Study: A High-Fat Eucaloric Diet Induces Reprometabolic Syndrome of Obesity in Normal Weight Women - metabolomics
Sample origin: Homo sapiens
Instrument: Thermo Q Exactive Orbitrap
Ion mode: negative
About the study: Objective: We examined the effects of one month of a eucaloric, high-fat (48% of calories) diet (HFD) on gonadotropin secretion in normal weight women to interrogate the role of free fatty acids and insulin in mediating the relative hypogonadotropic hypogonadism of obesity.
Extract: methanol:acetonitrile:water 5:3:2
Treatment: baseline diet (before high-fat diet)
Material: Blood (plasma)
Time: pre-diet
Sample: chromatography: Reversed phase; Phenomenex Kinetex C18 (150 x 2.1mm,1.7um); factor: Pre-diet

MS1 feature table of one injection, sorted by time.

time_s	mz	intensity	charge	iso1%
110	177.094	2.5e5	-	-
110	71.012	2.1e5	-	-
110	216.853	1.0e5	-	-
110	243.197	9.5e4	-	-
110	215.010	9.4e4	-	-
110	116.933	9.4e4	-	-
110	277.034	7.4e4	-	-
110	190.050	6.6e4	-	-
110	287.063	6.5e4	-	-
110	229.144	4.2e4	-	-
110	156.004	4.0e4	-	-
110	293.143	4.0e4	-	-
110	213.186	4.0e4	-	-
110	101.059	2.6e5	-	-
110	380.051	1.6e5	-	-
110	184.915	1.4e5	-	-
110	118.917	1.3e5	-	-
110	185.154	1.3e5	-	-
110	116.923	1.3e5	-	-
110	355.029	1.0e5	-	-
110	361.063	8.3e4	-	-
110	172.040	8.2e4	-	-
110	369.029	7.3e4	-	-
110	297.037	7.2e4	-	-
110	113.023	7.1e4	-	-
110	155.070	6.4e4	-	-
110	239.181	5.9e4	-	-
110	391.027	5.7e4	-	-
110	337.055	5.6e4	-	-
110	74.989	5.4e4	-	-
110	435.991	4.7e4	-	-
110	141.055	4.0e4	-	-
111	223.101	3.5e5	-	-
111	87.007	2.9e5	-	-
111	161.046	6.9e4	-	-
111	255.196	6.8e4	-	-
111	397.223	6.8e4	-	-
111	263.056	6.8e4	-	-
111	431.048	5.4e4	-	-
111	131.070	5.3e4	-	-
111	126.055	4.7e4	-	-
111	89.023	3.8e5	-	-
111	483.298	3.0e5	1	35
111	383.006	1.7e5	-	-
111	416.981	1.2e5	-	-
111	102.955	1.0e5	-	-
111	196.946	6.1e4	-	-
111	192.911	6.0e4	-	-
111	329.234	5.7e4	-	-
111	445.009	5.6e4	-	-
111	156.066	5.2e4	-	-
111	305.160	4.9e4	-	-
111	167.071	4.5e4	-	-
111	313.239	3.9e4	-	-
111	99.044	3.8e4	-	-
111	151.039	3.5e4	-	-
111	378.022	3.5e5	-	-
111	321.027	3.3e5	1	22
111	353.032	2.6e5	1	20
111	375.053	2.3e5	-	-
111	195.905	2.0e5	-	-
111	329.047	1.6e5	-	-
111	436.989	1.6e5	-	-
111	163.079	1.5e5	-	-
111	309.062	1.5e5	-	-
111	209.085	1.3e5	-	-
111	423.028	1.3e5	-	-
111	434.991	1.3e5	-	-
111	357.155	1.3e5	-	-
111	435.020	1.2e5	-	-
111	482.262	1.1e5	-	-
111	271.229	1.0e5	-	-
111	389.069	1.0e5	-	-
111	155.082	9.7e4	-	-
111	426.999	8.5e4	-	-
111	343.995	8.3e4	-	-
111	147.027	7.1e4	-	-
111	389.014	6.5e4	-	-
111	225.222	5.0e4	-	-
111	378.242	5.0e4	-	-
111	337.000	4.6e4	-	-
112	381.048	2.9e5	1	30
112	343.140	2.5e5	-	-
112	174.055	1.0e5	-	-
112	291.146	6.8e4	-	-
112	399.004	6.7e4	-	-
112	383.060	5.8e4	-	-
112	149.060	5.0e4	-	-
112	353.071	2.4e5	-	-
112	297.135	2.4e5	-	-
112	194.988	1.6e5	-	-
112	269.212	1.0e5	-	-
112	132.922	7.7e4	-	-
112	359.011	3.4e5	1	26
112	152.967	2.9e5	-	-
112	379.018	2.7e5	-	-
112	425.131	2.4e5	1	39
112	87.044	2.3e5	-	-
112	222.066	2.1e5	-	-
112	101.023	2.0e5	-	-
112	323.039	1.7e5	-	-
112	243.072	1.5e5	-	-
112	368.032	1.3e5	-	-
112	333.207	1.1e5	-	-
112	116.931	1.1e5	-	-
112	347.047	1.1e5	-	-
112	268.072	1.1e5	-	-
112	279.049	9.7e4	-	-
112	249.116	9.3e4	-	-
112	369.045	9.0e4	-	-
112	378.996	8.9e4	-	-
112	315.182	8.3e4	-	-
112	117.054	7.9e4	-	-
112	92.727	6.8e4	-	-
112	327.094	6.6e4	-	-
113	505.233	3.4e5	-	-
113	135.970	3.3e5	-	-
113	91.002	2.9e5	-	-
113	276.054	2.9e5	1	23
113	521.119	2.7e5	1	26
113	367.086	2.4e5	-	-
113	76.967	2.0e5	-	-
113	71.271	1.9e5	-	-
113	134.957	1.8e5	-	-
113	381.103	1.7e5	-	-
113	382.956	1.7e5	-	-
113	135.044	1.7e5	-	-
113	517.270	1.6e5	-	-
113	384.953	1.6e5	-	-
113	537.238	1.6e5	-	-
113	583.257	1.4e5	-	-
113	74.775	1.4e5	-	-
113	780.417	1.3e5	1	55
113	162.019	1.0e5	-	-
113	566.347	9.9e4	-	-
113	127.039	9.5e4	-	-
113	282.084	9.4e4	-	-
113	571.096	9.1e4	-	-
113	209.004	8.8e4	-	-
113	269.069	8.5e4	-	-
113	65.141	8.4e4	-	-
113	263.132	8.1e4	-	-
113	304.071	7.8e4	-	-
113	329.110	7.7e4	-	-
113	122.974	7.1e4	-	-
113	303.073	7.0e4	-	-
113	734.412	6.7e4	-	-
113	74.989	6.1e4	-	-
113	99.007	6.0e4	-	-
113	507.157	5.8e4	-	-
113	461.153	5.4e4	-	-
113	66.643	5.3e4	-	-
113	281.089	3.0e5	-	-
113	357.014	2.2e5	-	-
113	215.165	2.0e5	-	-
113	595.495	1.5e5	1	60
113	114.935	1.3e5	-	-
113	324.094	1.1e5	-	-
113	489.147	1.1e5	-	-
113	219.041	1.0e5	-	-
113	289.077	8.7e4	-	-
113	115.006	8.5e4	-	-
113	156.000	8.0e4	-	-
113	580.363	7.8e4	-	-
113	103.039	7.1e4	-	-
113	794.433	6.3e4	-	-
113	198.931	4.8e4	-	-
113	115.039	2.8e5	-	-
113	118.931	1.8e5	-	-
113	116.923	1.3e5	-	-
113	321.174	1.2e5	-	-
113	243.079	1.1e5	-	-
113	223.046	7.6e4	-	-
113	108.005	5.8e4	-	-
113	389.237	5.3e4	-	-
114	619.289	3.3e5	1	26
114	136.890	2.9e5	-	-
114	73.028	2.6e5	-	-
114	595.289	1.4e5	-	-
114	116.932	1.3e5	-	-
114	135.894	1.1e5	-	-
114	134.024	8.7e4	-	-
114	132.899	7.5e4	-	-
114	136.990	6.7e4	-	-
114	218.963	6.0e4	-	-
114	602.347	5.8e4	-	-
114	279.164	4.0e5	-	-
114	248.080	3.4e5	-	-
114	297.065	2.4e5	-	-
114	182.988	2.0e5	-	-
114	452.279	1.9e5	-	-
114	99.924	1.6e5	-	-
114	116.923	1.3e5	-	-
114	100.003	1.0e5	-	-
114	166.040	1.0e5	-	-
114	526.315	8.8e4	-	-
114	85.028	8.5e4	-	-
114	323.170	5.7e4	-	-
114	638.368	5.4e4	-	-
114	127.075	4.9e4	-	-
